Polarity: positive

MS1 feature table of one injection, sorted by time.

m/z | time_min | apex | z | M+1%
366.378 | 11.35 | 2.1e1 | - | -
545.801 | 11.35 | 1.9e1 | - | -
288.633 | 11.35 | 1.8e1 | - | -
158.006 | 11.35 | 1.4e1 | - | -
287.634 | 11.36 | 2.8e1 | - | -
286.134 | 11.36 | 1.5e1 | - | -
309.212 | 11.36 | 1.2e1 | - | -
544.797 | 11.36 | 1.1e1 | - | -
619.261 | 11.36 | 4.1e1 | - | -
240.109 | 11.36 | 3.4e1 | - | -
115.970 | 11.36 | 2.2e1 | - | -
545.790 | 11.36 | 1.7e1 | - | -
184.081 | 11.36 | 1.5e1 | - | -
522.511 | 11.36 | 1.5e1 | - | -
524.300 | 11.37 | 3.7e1 | - | -
498.322 | 11.37 | 3.5e1 | - | -
288.637 | 11.37 | 3.4e1 | - | -
143.965 | 11.37 | 2.7e1 | - | -
130.969 | 11.38 | 2.5e1 | - | -
637.216 | 11.39 | 2.8e1 | - | -
775.428 | 11.40 | 2.1e1 | - | -
335.166 | 11.40 | 1.3e1 | - | -
634.206 | 11.41 | 2.8e1 | - | -
158.967 | 11.42 | 5.0e1 | - | -
529.272 | 11.42 | 2.1e1 | - | -
992.622 | 11.42 | 1.4e1 | - | -
561.278 | 11.42 | 6.1e1 | - | -
568.251 | 11.43 | 4.6e1 | - | -
293.222 | 11.43 | 2.1e1 | - | -
637.206 | 11.44 | 2.9e1 | - | -
333.250 | 11.44 | 2.6e1 | - | -
543.282 | 11.44 | 2.5e1 | - | -
286.126 | 11.44 | 2.4e1 | - | -
562.271 | 11.45 | 2.2e1 | - | -
440.288 | 11.45 | 1.3e1 | - | -
542.787 | 11.45 | 1.1e1 | - | -
482.333 | 11.46 | 3.9e1 | - | -
471.253 | 11.46 | 2.4e1 | - | -
523.619 | 11.46 | 1.3e1 | - | -
184.991 | 11.47 | 2.8e1 | - | -
539.277 | 11.47 | 2.7e1 | - | -
241.887 | 11.47 | 1.7e1 | - | -
158.966 | 11.47 | 5.1e1 | - | -
128.959 | 11.47 | 2.6e1 | - | -
423.278 | 11.47 | 2.4e1 | - | -
452.253 | 11.48 | 2.0e1 | - | -
262.237 | 11.49 | 1.7e1 | - | -
115.968 | 11.50 | 2.2e1 | - | -
100.013 | 11.50 | 1.7e1 | - | -
111.523 | 11.51 | 2.6e1 | - | -
113.017 | 11.51 | 1.7e1 | - | -
102.097 | 11.51 | 1.3e1 | - | -
480.299 | 11.52 | 3.2e1 | - | -
569.247 | 11.52 | 3.0e1 | - | -
143.963 | 11.52 | 2.9e1 | - | -
542.283 | 11.52 | 2.1e1 | - | -
112.520 | 11.52 | 2.0e1 | - | -
992.606 | 11.52 | 1.2e1 | - | -
102.093 | 11.52 | 1.2e1 | - | -
407.196 | 11.52 | 1.1e1 | - | -
100.018 | 11.54 | 1.3e1 | - | -
223.991 | 11.55 | 1.2e1 | - | -
561.412 | 11.56 | 1.2e1 | - | -
140.995 | 11.58 | 2.0e1 | - | -
114.080 | 11.58 | 1.1e1 | - | -
560.204 | 11.58 | 2.4e1 | - | -
501.296 | 11.58 | 1.1e1 | - | -
487.257 | 11.61 | 5.3e1 | - | -
128.956 | 11.61 | 2.6e1 | - | -
423.282 | 11.61 | 2.2e1 | - | -
113.967 | 11.62 | 5.3e1 | - | -
115.964 | 11.62 | 1.4e1 | - | -
469.144 | 11.63 | 1.6e1 | - | -
333.248 | 11.64 | 3.4e1 | - | -
569.230 | 11.64 | 2.8e1 | - | -
111.520 | 11.64 | 2.8e1 | - | -
309.215 | 11.64 | 2.0e1 | - | -
560.385 | 11.64 | 3.9e1 | - | -
243.217 | 11.64 | 2.2e1 | - | -
112.521 | 11.64 | 2.0e1 | - | -
1013.507 | 11.64 | 1.1e1 | - | -
497.320 | 11.65 | 3.1e1 | - | -
529.265 | 11.65 | 2.4e1 | - | -
619.297 | 11.65 | 2.2e1 | - | -
366.377 | 11.65 | 1.3e1 | - | -
568.249 | 11.66 | 3.0e1 | - | -
269.179 | 11.66 | 1.1e1 | - | -
139.992 | 11.68 | 3.4e1 | - | -
223.988 | 11.68 | 1.2e1 | - | -
338.285 | 11.69 | 2.8e1 | - | -
354.283 | 11.69 | 5.9e1 | - | -
184.992 | 11.69 | 3.1e1 | - | -
201.015 | 11.70 | 1.8e1 | - | -
478.292 | 11.70 | 1.5e1 | - | -
243.222 | 11.70 | 1.3e1 | - | -
112.522 | 11.73 | 1.8e1 | - | -
158.005 | 11.73 | 1.6e1 | - | -
522.297 | 11.74 | 2.9e1 | - | -
635.205 | 11.74 | 1.1e1 | - | -
580.301 | 11.75 | 3.7e1 | - | -
111.981 | 11.75 | 1.5e1 | - | -
186.960 | 11.75 | 2.7e1 | - | -
775.441 | 11.75 | 1.2e1 | - | -
184.988 | 11.76 | 3.1e1 | - | -
158.969 | 11.78 | 4.3e1 | - | -
139.988 | 11.78 | 4.2e1 | - | -
128.955 | 11.80 | 2.4e1 | - | -
651.228 | 11.83 | 3.4e1 | - | -
115.969 | 11.84 | 2.6e1 | - | -
455.224 | 11.84 | 1.9e1 | - | -
336.263 | 11.85 | 2.5e1 | - | -
619.288 | 11.85 | 1.9e1 | - | -
112.518 | 11.85 | 1.7e1 | - | -
101.011 | 11.85 | 1.1e1 | - | -
241.891 | 11.88 | 3.0e1 | - | -
125.969 | 11.89 | 1.2e1 | - | -
522.302 | 11.90 | 3.5e1 | - | -
102.094 | 11.90 | 1.3e1 | - | -
140.957 | 11.90 | 1.0e1 | - | -
487.155 | 11.91 | 2.0e1 | - | -
572.447 | 11.92 | 3.9e1 | - | -
186.973 | 11.92 | 3.6e1 | - | -
243.891 | 11.92 | 1.5e1 | - | -
110.021 | 11.93 | 4.2e1 | - | -
101.509 | 11.93 | 1.3e1 | - | -
497.335 | 11.94 | 1.4e1 | - | -
145.956 | 11.94 | 1.4e1 | - | -
586.450 | 11.94 | 1.2e1 | - | -
467.374 | 11.95 | 3.3e1 | - | -
415.230 | 11.95 | 2.9e1 | - | -
154.999 | 11.95 | 2.9e1 | - | -
140.997 | 11.95 | 2.2e1 | - | -
223.989 | 11.95 | 1.1e1 | - | -
455.388 | 11.96 | 1.7e1 | - | -
158.008 | 11.97 | 1.2e1 | - | -
467.366 | 11.97 | 3.6e1 | - | -
425.373 | 11.97 | 2.3e1 | - | -
165.991 | 11.97 | 1.3e1 | - | -
159.970 | 11.97 | 1.1e1 | - | -
113.969 | 11.99 | 4.8e1 | - | -
352.319 | 11.99 | 3.7e1 | - | -
367.332 | 12.00 | 2.8e1 | - | -
542.438 | 12.00 | 2.6e1 | - | -
487.161 | 12.00 | 1.8e1 | - | -
100.011 | 12.00 | 1.2e1 | - | -
349.302 | 12.01 | 3.1e1 | - | -
139.992 | 12.02 | 4.5e1 | - | -
102.095 | 12.02 | 1.4e1 | - | -
411.360 | 12.02 | 3.2e1 | - | -
437.355 | 12.02 | 2.0e1 | - | -
145.963 | 12.02 | 1.8e1 | - | -
112.965 | 12.02 | 1.3e1 | - | -
456.302 | 12.03 | 2.7e1 | - | -
512.410 | 12.03 | 1.9e1 | - | -
486.157 | 12.03 | 1.5e1 | - | -
616.478 | 12.04 | 1.9e1 | - | -
349.309 | 12.05 | 4.5e1 | - | -
128.955 | 12.05 | 2.2e1 | - | -
309.212 | 12.05 | 1.1e1 | - | -
573.449 | 12.06 | 1.3e1 | - | -
111.522 | 12.07 | 3.8e1 | - | -
327.254 | 12.07 | 1.5e1 | - | -
436.287 | 12.08 | 2.1e1 | - | -
113.019 | 12.08 | 2.1e1 | - | -
262.146 | 12.08 | 1.7e1 | - | -
102.093 | 12.08 | 1.2e1 | - | -
313.248 | 12.09 | 4.7e1 | - | -
158.965 | 12.09 | 3.9e1 | - | -
112.520 | 12.09 | 2.1e1 | - | -
596.274 | 12.09 | 1.4e1 | - | -
349.302 | 12.10 | 5.2e1 | - | -
468.392 | 12.10 | 5.1e1 | - | -
352.313 | 12.11 | 4.4e1 | - | -
143.964 | 12.11 | 3.1e1 | - | -
415.306 | 12.12 | 5.6e1 | - | -
423.341 | 12.12 | 5.5e1 | - | -
402.300 | 12.12 | 3.7e1 | - | -
485.386 | 12.12 | 3.5e1 | - | -
397.351 | 12.12 | 2.8e1 | - | -
425.372 | 12.12 | 2.6e1 | - | -
576.424 | 12.12 | 1.7e1 | - | -
402.294 | 12.13 | 4.5e1 | - | -
480.312 | 12.13 | 3.9e1 | - | -
393.326 | 12.13 | 3.0e1 | - | -
355.292 | 12.13 | 1.1e1 | - | -
595.262 | 12.13 | 1.1e1 | - | -
111.522 | 12.13 | 3.9e1 | - | -
130.970 | 12.13 | 2.2e1 | - | -
101.072 | 12.13 | 1.4e1 | - | -
368.339 | 12.13 | 1.1e1 | - | -
438.389 | 12.14 | 1.7e1 | - | -
415.316 | 12.15 | 4.4e1 | - | -
488.370 | 12.16 | 1.7e1 | - | -
100.016 | 12.16 | 1.5e1 | - | -
125.968 | 12.16 | 1.1e1 | - | -
350.320 | 12.17 | 2.3e1 | - | -
305.280 | 12.19 | 2.0e1 | - | -
111.987 | 12.19 | 1.1e1 | - | -
184.990 | 12.20 | 4.3e1 | - | -
394.357 | 12.20 | 3.4e1 | - | -
